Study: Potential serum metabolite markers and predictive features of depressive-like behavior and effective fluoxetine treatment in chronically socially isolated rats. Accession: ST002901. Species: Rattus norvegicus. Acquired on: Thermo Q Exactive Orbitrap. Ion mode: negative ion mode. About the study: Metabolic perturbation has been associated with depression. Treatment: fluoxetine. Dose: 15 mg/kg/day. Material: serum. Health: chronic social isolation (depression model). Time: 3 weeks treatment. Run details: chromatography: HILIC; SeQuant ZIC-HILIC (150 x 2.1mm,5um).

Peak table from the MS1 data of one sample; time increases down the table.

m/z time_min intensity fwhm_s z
581.3332 4.56 3.0e4 16 -
429.9902 4.56 2.8e4 16 -
462.9675 4.56 2.7e4 30 -
121.0056 4.56 2.5e4 30 -
253.0928 4.56 1.8e4 40 -
122.0009 4.56 1.8e4 102 -
132.9014 4.56 1.7e4 36 -
433.0555 4.56 1.6e4 13 -
483.1193 4.56 1.5e4 13 -
82.0303 4.56 1.4e4 30 -
212.0114 4.61 2.2e5 20 -
496.2735 4.61 1.7e5 46 1
89.0030 4.61 7.4e4 56 -
709.2840 4.61 5.9e4 26 1
80.9653 4.61 5.4e4 13 -
229.0486 4.61 4.4e4 17 -
398.9352 4.61 3.6e4 17 -
660.0042 4.61 2.7e4 23 -
276.0180 4.61 2.4e4 23 -
389.0661 4.61 2.3e4 17 -
169.8350 4.61 2.2e4 26 -
77.0392 4.61 2.1e4 23 -
283.1292 4.61 1.6e4 20 -
618.2231 4.61 1.2e4 26 -
442.0383 4.67 3.8e5 20 1
134.8958 4.67 3.6e5 13 -
655.0483 4.67 3.5e5 20 1
132.0466 4.67 3.4e5 20 -
229.9766 4.67 3.1e5 23 1
213.0021 4.67 2.9e5 30 -
79.9572 4.67 2.3e5 23 -
388.0344 4.67 1.5e5 23 1
162.8401 4.67 1.2e5 26 -
160.8430 4.67 1.1e5 26 -
638.0219 4.67 1.0e5 20 1
136.8928 4.67 8.5e4 36 -
345.0551 4.67 7.4e4 17 -
399.0502 4.67 6.0e4 23 -
327.0443 4.67 5.3e4 17 -
677.0299 4.67 5.0e4 23 -
219.0323 4.67 4.7e4 36 -
470.0692 4.67 4.2e4 23 -
164.8369 4.67 4.1e4 20 -
279.9893 4.67 3.8e4 23 -
718.5206 4.67 3.5e4 26 -
152.0362 4.67 3.4e4 20 -
310.1156 4.67 3.3e4 13 -
240.9791 4.67 3.2e4 30 -
409.0231 4.67 3.1e4 30 -
135.8959 4.67 3.0e4 36 -
196.0081 4.67 2.3e4 13 -
885.0850 4.67 2.1e4 17 -
171.8324 4.67 2.1e4 17 -
167.8377 4.67 1.9e4 26 -
74.6765 4.67 1.6e4 17 -
179.8835 4.67 1.6e4 26 -
186.9152 4.67 1.6e4 56 -
340.0106 4.67 1.5e4 30 -
125.8744 4.67 1.3e4 43 -
165.9064 4.67 9.3e3 36 -
131.0385 4.67 8.7e3 43 -
212.0166 4.72 1.0e5 26 -
211.9217 4.72 6.5e4 13 -
212.0375 4.72 4.5e4 20 -
211.9837 4.72 3.6e4 23 -
115.0161 4.72 2.8e4 20 -
661.1106 4.72 2.7e4 13 -
504.9688 4.72 2.5e4 17 -
187.8618 4.72 2.3e4 40 -
210.9946 4.72 2.3e4 20 -
491.0801 4.72 2.3e4 23 -
150.0205 4.72 1.7e4 23 -
118.0061 4.72 1.3e4 73 -
194.0830 4.72 1.0e4 49 -
563.0547 4.78 4.1e5 13 1
134.8962 4.78 2.1e5 20 -
79.9567 4.78 1.7e5 23 -
89.0481 4.78 5.0e4 23 -
108.0467 4.78 4.1e4 23 -
445.0015 4.78 3.9e4 17 -
446.9935 4.83 2.7e5 30 1
137.0368 4.83 2.6e5 17 -
242.0130 4.83 3.2e4 17 -
554.3152 4.83 2.1e4 13 -
278.0703 4.83 1.9e4 26 -
498.0999 4.83 1.5e4 23 -
296.9797 4.89 9.2e4 16 -
106.0238 4.89 7.4e4 83 -
209.0673 4.89 7.3e4 43 -
199.0385 4.89 6.2e4 16 -
299.0771 4.89 6.0e4 20 -
173.0575 4.89 5.9e4 13 -
387.0505 4.89 5.7e4 16 -
269.9609 4.89 3.8e4 16 -
206.0135 4.89 3.7e4 20 -
293.1242 4.89 2.5e4 20 -
567.3173 4.89 2.1e4 20 -
380.1748 4.89 2.1e4 46 -
431.0764 4.89 1.8e4 13 -
218.0361 4.89 1.7e4 33 -
445.1900 4.89 1.4e4 16 -
133.0151 4.89 9.1e3 13 -
134.0484 4.94 2.7e5 10 -
294.1017 4.94 6.9e4 16 -
410.0159 4.94 3.5e4 13 -
89.0139 4.94 3.1e4 30 -
246.9916 4.94 2.8e4 20 -
277.0828 4.94 1.7e4 23 -
720.1316 4.94 1.5e4 23 -
277.0737 4.94 1.4e4 33 -
165.0777 4.94 1.1e4 13 -
109.0421 4.94 1.1e4 86 -
218.0674 5.00 1.3e5 23 -
149.0464 5.00 1.2e5 13 -
220.9766 5.00 3.8e4 30 -
162.9791 5.00 2.7e4 36 -
417.1765 5.00 1.1e4 56 -
142.0520 5.05 1.1e5 63 -
146.9671 5.05 8.3e4 13 -
254.9679 5.05 7.7e4 20 -
254.9958 5.05 6.9e4 23 -
89.0473 5.05 6.8e4 46 -
130.0521 5.05 6.8e4 40 -
553.3014 5.05 5.8e4 23 -
188.0030 5.05 5.2e4 20 -
260.0020 5.05 4.8e4 20 -
247.0631 5.05 4.1e4 16 -
63.7466 5.05 4.1e4 23 -
263.0581 5.05 2.7e4 16 -
189.9978 5.05 2.7e4 30 -
254.9998 5.05 2.6e4 23 -
248.0776 5.05 2.5e4 23 -
259.0182 5.05 2.1e4 13 -
107.0248 5.05 1.8e4 119 -
237.0620 5.05 1.5e4 23 -
531.8544 5.05 1.3e4 23 -
232.9836 5.05 1.0e4 40 -
230.9971 5.11 3.0e5 23 -
117.0207 5.11 2.9e5 60 -
129.0570 5.11 2.8e5 23 -
185.0229 5.11 2.1e5 26 1
195.0516 5.11 1.6e5 33 -
131.0361 5.11 8.0e4 23 -
239.0775 5.11 5.5e4 20 -
89.0161 5.11 5.3e4 33 -
89.0349 5.11 3.3e4 26 -
212.0417 5.11 3.3e4 23 -
323.0706 5.11 3.2e4 20 -
176.0184 5.11 3.1e4 20 -
204.0881 5.11 2.4e4 33 -
252.9786 5.11 1.8e4 13 -
204.0130 5.11 1.3e4 36 -
439.1605 5.11 1.2e4 16 -
110.0010 5.11 1.1e4 33 -
191.0106 5.11 1.1e4 70 -
171.9873 5.11 1.1e4 30 -
176.9944 5.11 1.0e4 30 -
100.0413 5.11 9.2e3 16 -
124.0164 5.11 7.9e3 60 -
335.1096 5.16 2.1e5 16 1
351.1045 5.16 1.1e5 16 -
421.1100 5.16 4.7e4 16 -
365.1200 5.16 4.5e4 16 -
205.0722 5.16 3.2e4 30 -
138.0319 5.16 2.4e4 16 -
155.0474 5.16 2.2e4 26 -
197.0074 5.16 1.6e4 40 -
154.9973 5.16 1.5e4 56 -
408.9790 5.16 1.4e4 13 -
343.0953 5.16 1.3e4 13 -
112.0417 5.16 1.2e4 43 -
188.0702 5.16 1.2e4 16 -
140.0113 5.16 9.5e3 46 -
385.0253 5.16 7.1e3 13 -
245.1143 5.22 4.0e5 16 1
176.0290 5.22 1.7e5 105 1
305.0335 5.22 1.2e5 23 1
250.0682 5.22 1.1e5 23 -
235.0634 5.22 1.0e5 16 1
458.0874 5.22 8.6e4 16 -
433.1575 5.22 7.9e4 13 -
125.0733 5.22 6.7e4 16 -
218.0722 5.22 6.5e4 16 -
127.0526 5.22 4.2e4 16 -
272.0499 5.22 3.8e4 20 -
249.0788 5.22 3.1e4 16 -
308.1094 5.22 3.0e4 20 -
186.0416 5.22 2.9e4 30 -
234.0669 5.22 2.8e4 16 -
135.0309 5.22 2.8e4 26 -
339.0540 5.22 2.6e4 23 -
305.0686 5.22 2.5e4 16 -
143.0837 5.22 2.2e4 16 -
378.1589 5.22 1.9e4 26 -
121.9454 5.22 1.9e4 33 -
175.0178 5.22 1.8e4 36 -
175.0336 5.22 1.7e4 26 -
141.8691 5.22 1.6e4 40 -
297.0614 5.22 1.6e4 26 -
255.0883 5.22 1.5e4 33 -
